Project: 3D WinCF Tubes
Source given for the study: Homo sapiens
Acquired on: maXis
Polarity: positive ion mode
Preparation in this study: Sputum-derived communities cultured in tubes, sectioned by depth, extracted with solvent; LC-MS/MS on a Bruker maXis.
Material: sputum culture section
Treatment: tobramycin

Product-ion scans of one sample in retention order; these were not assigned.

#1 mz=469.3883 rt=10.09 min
No., ProductMz, Rel. Int.
1, 469.3855, 100
2, 465.0337, 10
3, 427.3032, 14
4, 427.2662, 12
5, 425.3536, 10
6, 425.3167, 12
7, 401.2025, 12
8, 393.2039, 12
9, 389.8449, 12
10, 369.3511, 9
11, 363.1806, 10
12, 357.1597, 14
13, 348.2968, 10
14, 342.7580, 13
15, 319.9220, 11
16, 312.2917, 11
17, 295.0085, 11
18, 282.9722, 8
19, 282.2905, 8
20, 270.1466, 9
21, 266.2758, 10
22, 255.1484, 11
23, 181.0435, 15
24, 179.0005, 11
25, 177.0880, 14
26, 166.1236, 14
27, 106.0435, 11
28, 95.0947, 9

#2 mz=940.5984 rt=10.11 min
No., ProductMz, Rel. Int.
1, 940.5995, 100
2, 937.6628, 13
3, 921.6462, 6
4, 808.5052, 6
5, 753.4174, 6
6, 751.4223, 7
7, 750.4445, 7
8, 728.3250, 6
9, 694.3605, 9
10, 676.3615, 7
11, 639.4153, 7
12, 639.3043, 12
13, 638.3065, 10
14, 637.2965, 10
15, 635.6089, 6
16, 621.3100, 7
17, 607.5307, 6
18, 583.3421, 6
19, 582.2370, 6
20, 528.3079, 8
21, 527.3067, 11
22, 472.2310, 8
23, 471.2446, 8
24, 467.3676, 6
25, 433.3481, 6
26, 423.2176, 8
27, 416.1795, 17
28, 365.8066, 6

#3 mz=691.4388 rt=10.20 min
No., ProductMz, Rel. Int.
1, 691.4454, 96
2, 689.4944, 40
3, 688.5828, 30
4, 687.4854, 21
5, 649.6026, 20
6, 632.4282, 19
7, 581.4236, 19
8, 579.3083, 39
9, 519.2815, 21
10, 517.3174, 21
11, 499.0397, 20
12, 493.3410, 20
13, 415.3079, 25
14, 407.1692, 19
15, 341.3096, 21
16, 308.2197, 18
17, 308.1455, 21
18, 270.1074, 20
19, 269.0969, 32
20, 252.0999, 19
21, 251.0875, 44
22, 233.0797, 31
23, 215.0648, 36
24, 209.0736, 21
25, 184.0696, 100
26, 111.1100, 21
27, 105.0652, 21
28, 99.1282, 18

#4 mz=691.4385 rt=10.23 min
No., ProductMz, Rel. Int.
1, 691.4391, 100
2, 689.4902, 41
3, 688.4653, 15
4, 651.5699, 10
5, 632.4248, 15
6, 631.4866, 11
7, 631.4136, 16
8, 628.4575, 12
9, 597.2272, 10
10, 549.4826, 21
11, 454.3238, 13
12, 432.2443, 10
13, 404.2064, 11
14, 325.1593, 16
15, 271.1113, 17
16, 270.1154, 12
17, 269.0997, 29
18, 251.0905, 41
19, 249.1197, 11
20, 224.0919, 11
21, 206.0904, 10
22, 197.2019, 13
23, 189.0906, 13
24, 187.0737, 10
25, 184.0736, 31
26, 171.1002, 11
27, 153.0527, 10
28, 90.0588, 12

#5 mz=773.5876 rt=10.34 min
No., ProductMz, Rel. Int.
1, 773.5890, 14
2, 771.6021, 11
3, 769.5773, 13
4, 769.4303, 7
5, 759.5697, 8
6, 722.4808, 8
7, 631.5318, 7
8, 631.4718, 7
9, 629.5366, 12
10, 615.5069, 10
11, 595.4766, 8
12, 577.5214, 9
13, 395.3040, 8
14, 346.3004, 9
15, 337.1798, 7
16, 331.1803, 9
17, 277.2302, 7
18, 186.0799, 7
19, 185.0744, 18
20, 184.1090, 8
21, 184.0709, 100
22, 177.1232, 7
23, 162.9516, 7
24, 149.0923, 8
25, 146.9734, 7
26, 120.8336, 7
27, 114.9991, 8
28, 104.1077, 7

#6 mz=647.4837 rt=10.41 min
No., ProductMz, Rel. Int.
1, 647.4862, 100
2, 645.4672, 18
3, 612.4695, 5
4, 604.3988, 7
5, 538.3788, 6
6, 537.3880, 8
7, 535.6150, 5
8, 462.3555, 5
9, 363.1726, 6
10, 335.2221, 11
11, 321.1674, 5
12, 313.2829, 8
13, 311.1193, 6
14, 288.2699, 7
15, 283.1191, 5
16, 282.3164, 6
17, 280.2632, 5
18, 227.1342, 6
19, 211.1809, 6
20, 203.8674, 6
21, 184.0757, 5
22, 178.1529, 5
23, 149.1186, 6
24, 137.0932, 6
25, 124.0803, 5
26, 123.0748, 7
27, 111.0763, 6
28, 110.0854, 6

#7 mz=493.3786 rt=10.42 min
No., ProductMz, Rel. Int.
1, 454.3286, 19
2, 452.3289, 16
3, 451.3332, 46
4, 448.3520, 10
5, 434.3281, 18
6, 433.3935, 12
7, 433.3200, 51
8, 407.4095, 9
9, 407.3344, 14
10, 406.3292, 39
11, 405.3234, 100
12, 389.3580, 10
13, 365.1301, 9
14, 361.9275, 9
15, 327.2629, 9
16, 310.2924, 9
17, 309.1003, 14
18, 308.2159, 8
19, 274.0089, 9
20, 268.8215, 9
21, 266.8078, 10
22, 265.3260, 11
23, 253.0428, 16
24, 219.1026, 11
25, 195.0897, 9
26, 194.9220, 8
27, 182.0822, 10
28, 181.0462, 10

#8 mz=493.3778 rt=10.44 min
No., ProductMz, Rel. Int.
1, 493.3773, 12
2, 490.4260, 9
3, 454.3242, 12
4, 452.3286, 21
5, 451.3322, 65
6, 435.3260, 13
7, 434.3276, 39
8, 433.3208, 66
9, 409.3896, 12
10, 407.3244, 21
11, 406.3333, 32
12, 405.4010, 8
13, 405.3249, 100
14, 403.8181, 11
15, 366.8601, 8
16, 366.1295, 9
17, 323.8231, 9
18, 318.7919, 10
19, 309.1037, 16
20, 298.2708, 9
21, 294.3120, 13
22, 271.0716, 9
23, 234.1316, 9
24, 207.0872, 9
25, 195.0884, 10
26, 181.0459, 9
27, 172.0607, 9
28, 129.0674, 10

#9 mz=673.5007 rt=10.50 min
No., ProductMz, Rel. Int.
1, 673.5009, 100
2, 671.4869, 7
3, 671.4722, 7
4, 634.5065, 4
5, 617.5055, 5
6, 614.4781, 4
7, 547.3964, 4
8, 545.3783, 4
9, 543.4133, 4
10, 468.4259, 4
11, 392.2509, 4
12, 391.2437, 10
13, 346.2739, 6
14, 341.3202, 4
15, 339.3509, 4
16, 337.2705, 5
17, 335.2182, 14
18, 279.1528, 4
19, 263.1255, 5
20, 249.1414, 5
21, 133.0844, 4
22, 125.0889, 6
23, 121.0914, 4
24, 119.0785, 4
25, 111.0868, 5
26, 103.0514, 5
27, 95.0832, 4
28, 89.0522, 4

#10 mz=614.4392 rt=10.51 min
No., ProductMz, Rel. Int.
1, 614.4398, 100
2, 579.5369, 24
3, 554.7084, 23
4, 551.1373, 24
5, 502.3796, 22
6, 502.3119, 65
7, 498.4975, 25
8, 483.3688, 26
9, 446.2429, 24
10, 391.1801, 27
11, 346.1999, 23
12, 339.2875, 27
13, 299.2915, 24
14, 282.2757, 22
15, 273.2032, 23
16, 266.2625, 26
17, 255.1259, 22
18, 243.2310, 24
19, 221.1287, 29
20, 205.0954, 27
21, 175.1541, 30
22, 168.0944, 27
23, 153.1238, 27
24, 136.1148, 29
25, 129.0607, 26
26, 124.0847, 26
27, 101.0612, 22
28, 85.0975, 28

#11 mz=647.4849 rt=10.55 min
No., ProductMz, Rel. Int.
1, 647.4855, 100
2, 645.5349, 9
3, 645.4723, 14
4, 644.5214, 6
5, 570.7512, 5
6, 565.5440, 4
7, 554.5176, 5
8, 533.3802, 6
9, 507.4548, 4
10, 507.2712, 4
11, 492.9750, 4
12, 478.8527, 5
13, 475.5742, 4
14, 475.2968, 5
15, 423.2044, 6
16, 392.2379, 4
17, 391.2391, 8
18, 352.2855, 4
19, 336.2192, 4
20, 335.2193, 14
21, 301.2141, 5
22, 282.2273, 4
23, 221.1351, 5
24, 219.2090, 4
25, 184.8888, 5
26, 155.0761, 5
27, 125.0812, 5
28, 109.0971, 4

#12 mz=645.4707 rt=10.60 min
No., ProductMz, Rel. Int.
1, 645.4694, 100
2, 643.5295, 22
3, 547.3828, 9
4, 521.3764, 11
5, 454.3278, 10
6, 391.2415, 15
7, 389.2234, 14
8, 374.3187, 9
9, 361.2661, 9
10, 352.2813, 9
11, 352.2029, 9
12, 335.2194, 26
13, 333.1992, 21
14, 331.1909, 9
15, 313.2690, 9
16, 313.1775, 9
17, 300.3277, 12
18, 268.2320, 9
19, 257.2483, 11
20, 251.1617, 9
21, 239.2314, 10
22, 229.1490, 10
23, 189.1389, 10
24, 166.0953, 10
25, 157.1224, 12
26, 135.1125, 9
27, 133.1005, 9
28, 131.0752, 14

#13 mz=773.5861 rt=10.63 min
No., ProductMz, Rel. Int.
1, 773.5909, 11
2, 771.6028, 21
3, 756.5667, 7
4, 662.5963, 7
5, 628.5294, 7
6, 619.5250, 7
7, 597.5046, 7
8, 587.5846, 7
9, 495.4034, 9
10, 489.3488, 7
11, 464.2367, 8
12, 431.3685, 7
13, 430.2215, 7
14, 355.0676, 9
15, 335.2151, 7
16, 333.2127, 6
17, 317.1972, 8
18, 293.2868, 9
19, 267.9977, 7
20, 186.0744, 12
21, 185.0692, 12
22, 184.0699, 100
23, 177.1171, 7
24, 146.9796, 8
25, 137.9043, 6
26, 134.8331, 8
27, 124.0848, 12
28, 97.0588, 8

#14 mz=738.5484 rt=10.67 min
No., ProductMz, Rel. Int.
1, 738.5476, 100
2, 735.6616, 6
3, 697.4835, 9
4, 695.4663, 7
5, 671.4832, 12
6, 619.5351, 8
7, 617.4885, 9
8, 600.5339, 9
9, 600.4969, 7
10, 599.5098, 15
11, 597.4922, 6
12, 575.5026, 8
13, 559.2318, 7
14, 534.4112, 6
15, 462.8505, 7
16, 361.2779, 6
17, 337.2675, 6
18, 309.2887, 6
19, 261.2205, 7
20, 204.1801, 7
21, 185.0750, 7
22, 184.0714, 30
23, 177.1130, 7
24, 164.0072, 15
25, 162.9999, 6
26, 117.0720, 6
27, 89.0993, 6
28, 56.0772, 6

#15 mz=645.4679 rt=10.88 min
No., ProductMz, Rel. Int.
1, 645.4669, 100
2, 643.5351, 18
3, 643.4494, 36
4, 627.6107, 14
5, 621.4904, 17
6, 614.8282, 15
7, 559.4802, 15
8, 546.4203, 17
9, 507.3577, 18
10, 505.4721, 13
11, 453.3578, 14
12, 433.2446, 13
13, 408.2887, 14
14, 391.2116, 15
15, 373.1734, 13
16, 356.2509, 16
17, 351.2559, 15
18, 344.3492, 18
19, 334.2092, 13
20, 313.2737, 18
21, 312.1440, 14
22, 253.1897, 16
23, 252.2643, 13
24, 245.1134, 14
25, 227.1313, 18
26, 161.1295, 16
27, 115.0800, 16
28, 105.0631, 14

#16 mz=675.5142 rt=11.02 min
No., ProductMz, Rel. Int.
1, 675.5165, 100
2, 673.6204, 17
3, 673.4929, 36
4, 672.6116, 13
5, 672.5692, 12
6, 672.4988, 26
7, 672.4575, 15
8, 671.2467, 13
9, 608.6246, 12
10, 583.5253, 11
11, 578.5230, 12
12, 575.4241, 13
13, 573.3947, 13
14, 563.4423, 18
15, 403.2281, 12
16, 398.2976, 14
17, 352.2593, 11
18, 343.2148, 12
19, 327.3318, 14
20, 327.1915, 14
21, 314.2094, 14
22, 306.1608, 12
23, 293.1850, 13
24, 283.2835, 13
25, 202.0779, 12
26, 131.0742, 12
27, 109.0992, 16
28, 97.0589, 15

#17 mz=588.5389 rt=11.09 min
No., ProductMz, Rel. Int.
1, 588.5451, 100
2, 586.5714, 13
3, 585.6239, 12
4, 585.5260, 12
5, 550.1321, 14
6, 545.3635, 12
7, 539.2946, 14
8, 531.3839, 17
9, 474.1024, 13
10, 467.8773, 12
11, 443.2836, 19
12, 375.3245, 13
13, 349.0552, 13
14, 335.2707, 12
15, 297.2809, 13
16, 295.8397, 13
17, 292.2980, 20
18, 287.9640, 17
19, 281.2303, 17
20, 270.2520, 18
21, 264.2596, 17
22, 259.1689, 12
23, 185.9069, 17
24, 162.0474, 14
25, 157.8364, 17
26, 147.1136, 16
27, 135.0044, 13
28, 95.0835, 15

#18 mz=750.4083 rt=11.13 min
No., ProductMz, Rel. Int.
1, 748.5121, 14
2, 747.5017, 49
3, 746.4414, 7
4, 713.3854, 8
5, 712.3904, 23
6, 711.3765, 87
7, 710.3825, 61
8, 709.4913, 8
9, 709.3824, 100
10, 695.5480, 10
11, 687.4964, 7
12, 636.3551, 8
13, 605.5345, 8
14, 577.5389, 7
15, 469.3353, 7
16, 274.1642, 9
17, 270.1045, 7
18, 251.0931, 30
19, 234.0989, 8
20, 224.1636, 7
21, 223.0921, 7
22, 217.1215, 7
23, 207.1136, 7
24, 205.0807, 8
25, 184.0671, 17
26, 164.0047, 7
27, 151.1089, 7
28, 111.0808, 10

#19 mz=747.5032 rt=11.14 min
No., ProductMz, Rel. Int.
1, 747.5018, 28
2, 745.9473, 8
3, 745.6246, 10
4, 745.5771, 19
5, 745.5331, 9
6, 744.5437, 18
7, 715.2159, 8
8, 711.3778, 16
9, 710.3780, 38
10, 709.3782, 100
11, 688.4910, 8
12, 604.5486, 27
13, 603.5325, 13
14, 536.4171, 9
15, 530.5082, 8
16, 503.1787, 8
17, 477.1711, 9
18, 381.2392, 8
19, 269.1060, 9
20, 253.0985, 10
21, 252.0946, 14
22, 251.0881, 22
23, 195.0974, 10
24, 184.0689, 23
25, 163.1447, 10
26, 127.1508, 9
27, 125.0924, 8
28, 95.0813, 8

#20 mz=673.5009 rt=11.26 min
No., ProductMz, Rel. Int.
1, 673.5003, 100
2, 597.8585, 13
3, 573.5700, 14
4, 542.9734, 13
5, 542.5150, 15
6, 451.3666, 12
7, 399.2974, 18
8, 391.0309, 16
9, 389.2640, 13
10, 341.3057, 15
11, 333.1998, 12
12, 323.8521, 13
13, 311.2982, 15
14, 311.2561, 12
15, 300.2863, 12
16, 276.9090, 12
17, 270.9770, 17
18, 248.9972, 14
19, 227.1253, 14
20, 215.1805, 14
21, 175.0990, 12
22, 166.0979, 14
23, 163.0073, 16
24, 151.1037, 15
25, 147.8639, 13
26, 141.0549, 14
27, 135.9294, 13
28, 127.0631, 17

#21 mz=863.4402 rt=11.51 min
No., ProductMz, Rel. Int.
1, 863.4410, 100
2, 860.6201, 18
3, 843.4742, 10
4, 807.0946, 11
5, 725.5484, 27
6, 684.6263, 10
7, 668.5103, 11
8, 666.4765, 11
9, 651.0432, 11
10, 575.3082, 10
11, 573.3018, 10
12, 560.3188, 10
13, 542.2847, 10
14, 427.2480, 31
15, 414.2236, 10
16, 413.2268, 12
17, 373.0860, 10
18, 320.9616, 10
19, 281.1299, 10
20, 259.0822, 12
21, 233.0326, 12
22, 171.0432, 13
23, 158.9570, 10
24, 150.0965, 11
25, 146.9784, 12
26, 119.0813, 13
27, 111.1101, 11
28, 99.0373, 11

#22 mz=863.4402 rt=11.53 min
No., ProductMz, Rel. Int.
1, 863.4418, 100
2, 846.9301, 8
3, 807.5723, 8
4, 775.8627, 9
5, 725.5615, 11
6, 718.4412, 9
7, 683.5137, 8
8, 617.2670, 10
9, 575.3123, 11
10, 574.3082, 10
11, 504.9506, 8
12, 430.2450, 8
13, 429.2415, 14
14, 428.2503, 20
15, 427.2549, 12
16, 425.2518, 8
17, 415.2113, 12
18, 305.1498, 9
19, 303.1771, 9
20, 283.0270, 10
21, 270.1536, 9
22, 255.0091, 10
23, 254.1179, 9
24, 189.0749, 9
25, 121.0939, 12
26, 119.0811, 19
27, 103.0477, 9
28, 101.0675, 8

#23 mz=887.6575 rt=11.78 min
No., ProductMz, Rel. Int.
1, 887.6559, 100
2, 885.7119, 12
3, 882.2722, 11
4, 822.6415, 12
5, 805.0847, 13
6, 765.2841, 11
7, 761.4725, 17
8, 758.5845, 11
9, 680.5800, 11
10, 667.5848, 14
11, 655.1422, 14
12, 646.4353, 11
13, 541.3912, 11
14, 501.2628, 13
15, 427.2460, 14
16, 382.1548, 11
17, 337.1510, 13
18, 325.0986, 19
19, 306.8360, 13
20, 304.2855, 11
21, 293.2156, 13
22, 291.2141, 10
23, 287.8419, 14
24, 283.0728, 13
25, 283.0226, 14
26, 203.1588, 10
27, 124.0761, 13
28, 101.0634, 16

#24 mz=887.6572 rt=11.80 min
No., ProductMz, Rel. Int.
1, 887.6612, 100
2, 885.7118, 10
3, 883.6838, 10
4, 819.5883, 12
5, 787.8678, 10
6, 777.7068, 9
7, 761.4998, 10
8, 756.5546, 12
9, 693.5852, 10
10, 632.5114, 9
11, 601.5052, 9
12, 579.5226, 11
13, 575.5144, 11
14, 546.7747, 10
15, 493.2794, 10
16, 479.2572, 11
17, 438.2203, 11
18, 383.1720, 9
19, 381.1514, 15
20, 308.0838, 11
21, 307.0797, 9
22, 283.0168, 16
23, 244.1686, 10
24, 229.1312, 12
25, 176.0659, 13
26, 162.9009, 12
27, 125.9542, 10
28, 124.0872, 14

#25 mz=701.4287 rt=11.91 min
No., ProductMz, Rel. Int.
1, 699.6731, 9
2, 698.6639, 6
3, 681.2872, 8
4, 650.5171, 7
5, 647.3840, 8
6, 646.4622, 7
7, 646.3693, 49
8, 645.4597, 9
9, 645.3656, 93
10, 642.4758, 9
11, 582.5289, 8
12, 530.2579, 7
13, 503.5103, 7
14, 497.3028, 7
15, 478.9024, 7
16, 375.2332, 8
17, 357.0793, 6
18, 333.2077, 6
19, 231.1687, 7
20, 206.1323, 9
21, 184.0711, 100
22, 173.0892, 8
23, 161.1264, 7
24, 149.0890, 8
25, 111.1137, 9
26, 104.0971, 7
27, 89.0557, 7
28, 66.0001, 8

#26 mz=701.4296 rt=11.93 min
No., ProductMz, Rel. Int.
1, 684.5865, 4
2, 665.3651, 4
3, 647.3720, 13
4, 646.4516, 4
5, 646.3706, 41
6, 645.5585, 4
7, 645.3658, 100
8, 632.5187, 4
9, 615.4084, 4
10, 573.8207, 4
11, 569.3234, 7
12, 568.3225, 4
13, 564.9744, 4
14, 512.2614, 4
15, 413.8453, 4
16, 367.3241, 4
17, 355.0691, 5
18, 337.1858, 4
19, 335.2139, 5
20, 319.2280, 4
21, 228.1420, 5
22, 190.0346, 4
23, 185.0707, 7
24, 184.0692, 44
25, 162.0463, 4
26, 150.0906, 4
27, 149.0940, 4
28, 86.0886, 5

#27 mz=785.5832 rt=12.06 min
No., ProductMz, Rel. Int.
1, 785.5831, 26
2, 783.5709, 28
3, 782.5540, 27
4, 781.5764, 12
5, 781.5493, 15
6, 723.4979, 14
7, 722.4794, 16
8, 666.4862, 13
9, 600.5084, 13
10, 599.4984, 13
11, 598.4848, 18
12, 577.5075, 13
13, 576.5051, 13
14, 467.3731, 11
15, 279.2289, 11
16, 233.1680, 11
17, 233.0166, 11
18, 217.1852, 11
19, 213.1177, 13
20, 211.0882, 17
21, 184.0684, 100
22, 175.0961, 11
23, 171.1100, 12
24, 147.9795, 11
25, 146.9778, 25
26, 124.0868, 13
27, 117.0910, 11
28, 84.0899, 11

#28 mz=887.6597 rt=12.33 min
No., ProductMz, Rel. Int.
1, 887.6581, 100
2, 844.4562, 9
3, 823.6011, 8
4, 822.6629, 11
5, 818.4573, 9
6, 579.5281, 7
7, 515.3715, 9
8, 505.3725, 8
9, 456.2248, 7
10, 419.9152, 8
11, 399.1872, 8
12, 382.1602, 8
13, 381.1575, 15
14, 326.0867, 12
15, 325.0898, 7
16, 307.0752, 12
17, 305.9734, 9
18, 280.0910, 7
19, 263.1030, 9
20, 261.0826, 9
21, 235.0977, 7
22, 226.9543, 8
23, 204.9707, 8
24, 198.9536, 9
25, 184.0682, 12
26, 173.1556, 9
27, 134.0842, 8
28, 124.0817, 9

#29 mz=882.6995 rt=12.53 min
No., ProductMz, Rel. Int.
1, 882.6895, 13
2, 823.6320, 14
3, 813.5314, 24
4, 812.5025, 12
5, 784.1266, 13
6, 781.5487, 14
7, 759.5686, 12
8, 640.9619, 12
9, 613.8276, 16
10, 560.4911, 12
11, 493.2752, 11
12, 399.1819, 13
13, 399.1477, 13
14, 381.1504, 100
15, 335.1382, 13
16, 326.0923, 18
17, 325.1480, 16
18, 325.0895, 60
19, 317.1401, 17
20, 314.2757, 14
21, 308.0828, 13
22, 307.1383, 18
23, 307.0788, 91
24, 305.9839, 15
25, 284.9079, 12
26, 274.1732, 11
27, 261.0721, 18
28, 128.0599, 12

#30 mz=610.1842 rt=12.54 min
No., ProductMz, Rel. Int.
1, 419.9924, 12
2, 418.9955, 21
3, 415.0355, 13
4, 402.9890, 9
5, 400.9843, 21
6, 359.0255, 8
7, 358.0629, 8
8, 357.0653, 37
9, 356.0682, 37
10, 355.0706, 100
11, 302.0547, 8
12, 301.0601, 13
13, 300.0615, 12
14, 299.0605, 46
15, 286.0117, 20
16, 285.0097, 62
17, 282.0453, 7
18, 281.0496, 14
19, 266.9978, 24
20, 241.0914, 9
21, 240.0920, 9
22, 239.0930, 44
23, 225.0459, 7
24, 221.0824, 20
25, 167.0511, 30
26, 149.0397, 18
27, 148.0621, 9
28, 147.0616, 10

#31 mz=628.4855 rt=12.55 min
No., ProductMz, Rel. Int.
1, 626.6668, 10
2, 625.3020, 9
3, 601.5238, 9
4, 573.5507, 10
5, 564.7963, 9
6, 562.5064, 23
7, 561.5056, 51
8, 560.5005, 100
9, 518.4794, 11
10, 493.3802, 14
11, 465.1662, 9
12, 415.2751, 9
13, 405.2697, 10
14, 385.4377, 8
15, 377.2124, 9
16, 355.3771, 14
17, 355.0587, 12
18, 337.2633, 11
19, 332.7445, 9
20, 314.2744, 11
21, 313.2690, 10
22, 232.1043, 9
23, 179.1812, 13
24, 167.1704, 9
25, 158.9620, 11
26, 146.0636, 14
27, 121.0564, 9
28, 111.1098, 11

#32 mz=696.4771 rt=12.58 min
No., ProductMz, Rel. Int.
1, 694.6266, 19
2, 654.5941, 8
3, 639.5225, 9
4, 632.5976, 9
5, 575.5397, 8
6, 562.5058, 14
7, 561.5019, 33
8, 560.5981, 8
9, 560.5007, 100
10, 558.4199, 10
11, 549.5352, 7
12, 408.3503, 7
13, 384.3510, 9
14, 351.1342, 9
15, 340.2830, 7
16, 333.1846, 8
17, 331.1810, 8
18, 319.2264, 9
19, 312.2856, 8
20, 310.1394, 9
21, 279.1904, 8
22, 256.1884, 9
23, 253.0689, 8
24, 226.9553, 9
25, 173.9833, 8
26, 165.0037, 8
27, 115.0718, 8
28, 84.0447, 8

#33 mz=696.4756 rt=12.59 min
No., ProductMz, Rel. Int.
1, 694.7225, 11
2, 694.6284, 17
3, 694.5559, 10
4, 693.5808, 12
5, 693.4055, 11
6, 630.5820, 13
7, 630.4599, 11
8, 627.4828, 13
9, 615.5398, 10
10, 607.3312, 11
11, 597.4933, 10
12, 562.5056, 28
13, 561.5011, 66
14, 560.5019, 100
15, 531.4885, 10
16, 397.1206, 11
17, 311.2849, 15
18, 253.0653, 11
19, 226.9521, 16
20, 226.0576, 14
21, 189.8493, 12
22, 185.1539, 11
23, 184.8862, 12
24, 181.0519, 11
25, 167.1246, 13
26, 145.0854, 14
27, 137.0562, 11
28, 89.0562, 11

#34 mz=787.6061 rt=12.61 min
No., ProductMz, Rel. Int.
1, 787.5992, 91
2, 785.5970, 11
3, 785.4922, 10
4, 784.5746, 23
5, 784.3839, 10
6, 783.5689, 14
7, 747.4996, 16
8, 650.5067, 11
9, 627.5330, 12
10, 619.5547, 12
11, 601.4822, 10
12, 561.5984, 9
13, 560.4954, 12
14, 507.0021, 9
15, 505.3455, 19
16, 342.3092, 11
17, 298.0963, 10
18, 279.0893, 12
19, 265.2647, 9
20, 254.0478, 9
21, 228.1302, 9
22, 203.1813, 10
23, 197.0065, 11
24, 185.0741, 16
25, 184.0699, 100
26, 164.0099, 11
27, 146.9785, 10
28, 95.0811, 11

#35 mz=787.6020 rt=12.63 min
No., ProductMz, Rel. Int.
1, 787.6033, 100
2, 785.5892, 18
3, 784.5750, 21
4, 783.5761, 23
5, 769.6271, 11
6, 747.4898, 11
7, 726.5480, 13
8, 725.5069, 12
9, 678.4280, 11
10, 650.5147, 12
11, 649.5215, 15
12, 577.5944, 14
13, 560.5029, 18
14, 532.3899, 12
15, 531.3735, 13
16, 502.3704, 13
17, 489.3788, 14
18, 485.3722, 12
19, 304.7495, 11
20, 297.0973, 23
21, 279.0847, 25
22, 267.1779, 12
23, 251.0904, 14
24, 224.0977, 12
25, 184.0701, 71
26, 164.0048, 16
27, 148.9802, 15
28, 87.0395, 25

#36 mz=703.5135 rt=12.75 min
No., ProductMz, Rel. Int.
1, 703.5125, 100
2, 686.1982, 6
3, 634.5284, 6
4, 592.3867, 7
5, 591.4565, 6
6, 591.3839, 18
7, 577.2525, 5
8, 479.2637, 9
9, 440.2873, 5
10, 416.2855, 5
11, 410.1999, 5
12, 347.1336, 5
13, 346.0308, 5
14, 304.1542, 5
15, 295.8872, 5
16, 295.2652, 4
17, 294.2073, 5
18, 233.0205, 5
19, 226.9560, 5
20, 186.1236, 4
21, 184.1006, 6
22, 184.0705, 57
23, 172.1109, 4
24, 171.8293, 6
25, 132.1005, 5
26, 124.9969, 8
27, 117.0141, 5
28, 59.0256, 4

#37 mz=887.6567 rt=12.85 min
No., ProductMz, Rel. Int.
1, 887.6556, 100
2, 885.6992, 7
3, 883.6514, 5
4, 883.2732, 6
5, 830.6400, 6
6, 775.5254, 8
7, 760.4860, 8
8, 623.4135, 6
9, 591.4926, 8
10, 576.5099, 5
11, 534.3083, 5
12, 397.2298, 5
13, 382.1619, 6
14, 381.2182, 6
15, 381.1533, 12
16, 354.1522, 7
17, 350.9312, 7
18, 326.0833, 7
19, 325.0859, 9
20, 319.8430, 6
21, 308.0846, 9
22, 307.0706, 10
23, 279.0826, 5
24, 229.1335, 8
25, 226.9437, 6
26, 226.1283, 6
27, 115.0712, 6
28, 90.9797, 7

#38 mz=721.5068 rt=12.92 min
No., ProductMz, Rel. Int.
1, 686.4370, 8
2, 685.4366, 100
3, 666.4841, 6
4, 664.5271, 4
5, 664.4572, 12
6, 663.5078, 5
7, 663.4522, 8
8, 608.4002, 5
9, 607.3935, 14
10, 578.5302, 8
11, 577.5359, 8
12, 576.5404, 4
13, 552.3273, 7
14, 551.3237, 6
15, 542.4974, 6
16, 502.4963, 5
17, 495.2678, 8
18, 482.5236, 8
19, 463.2054, 5
20, 407.3138, 5
21, 371.2334, 5
22, 369.3528, 5
23, 353.2225, 5
24, 337.2346, 5
25, 184.0667, 5
26, 175.1360, 5
27, 133.0846, 5
28, 89.0543, 5

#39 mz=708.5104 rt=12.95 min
No., ProductMz, Rel. Int.
1, 705.5629, 7
2, 665.4565, 12
3, 664.4536, 44
4, 664.1736, 5
5, 663.4533, 73
6, 612.7303, 5
7, 610.8324, 5
8, 609.3922, 9
9, 608.3943, 36
10, 607.6334, 5
11, 607.3887, 100
12, 554.3715, 6
13, 553.3406, 7
14, 552.3347, 49
15, 552.2646, 5
16, 551.4327, 5
17, 551.3271, 87
18, 497.2598, 9
19, 496.2704, 23
20, 495.2662, 74
21, 489.4980, 5
22, 436.6565, 7
23, 400.4302, 5
24, 397.2780, 6
25, 358.9988, 5
26, 309.2672, 5
27, 184.0685, 28
28, 124.9943, 6

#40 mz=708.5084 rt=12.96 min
No., ProductMz, Rel. Int.
1, 708.4995, 13
2, 665.4631, 16
3, 664.4554, 44
4, 663.4526, 69
5, 644.5317, 9
6, 643.5314, 7
7, 610.4288, 6
8, 609.3952, 8
9, 608.3936, 56
10, 607.3875, 100
11, 569.4486, 6
12, 553.3316, 10
13, 552.3308, 49
14, 551.4133, 9
15, 551.3264, 86
16, 551.1224, 6
17, 514.9901, 6
18, 496.2683, 20
19, 495.3395, 7
20, 495.2621, 45
21, 495.1072, 7
22, 474.3420, 6
23, 439.1994, 14
24, 322.9255, 5
25, 240.1341, 5
26, 206.1269, 6
27, 184.0682, 5
28, 99.0764, 6

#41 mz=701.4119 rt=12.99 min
No., ProductMz, Rel. Int.
1, 701.4149, 17
2, 662.6569, 7
3, 643.5262, 6
4, 622.3627, 7
5, 621.4208, 6
6, 617.5864, 8
7, 607.3955, 7
8, 542.3572, 7
9, 480.2708, 6
10, 479.2520, 10
11, 376.0742, 8
12, 366.2019, 6
13, 305.1350, 6
14, 298.1405, 6
15, 287.2481, 6
16, 283.2562, 7
17, 254.0887, 6
18, 253.0639, 9
19, 226.9485, 6
20, 218.0475, 6
21, 195.9975, 6
22, 192.0683, 8
23, 186.0796, 7
24, 185.0749, 8
25, 184.0708, 100
26, 183.7845, 6
27, 124.9921, 8
28, 86.0888, 15
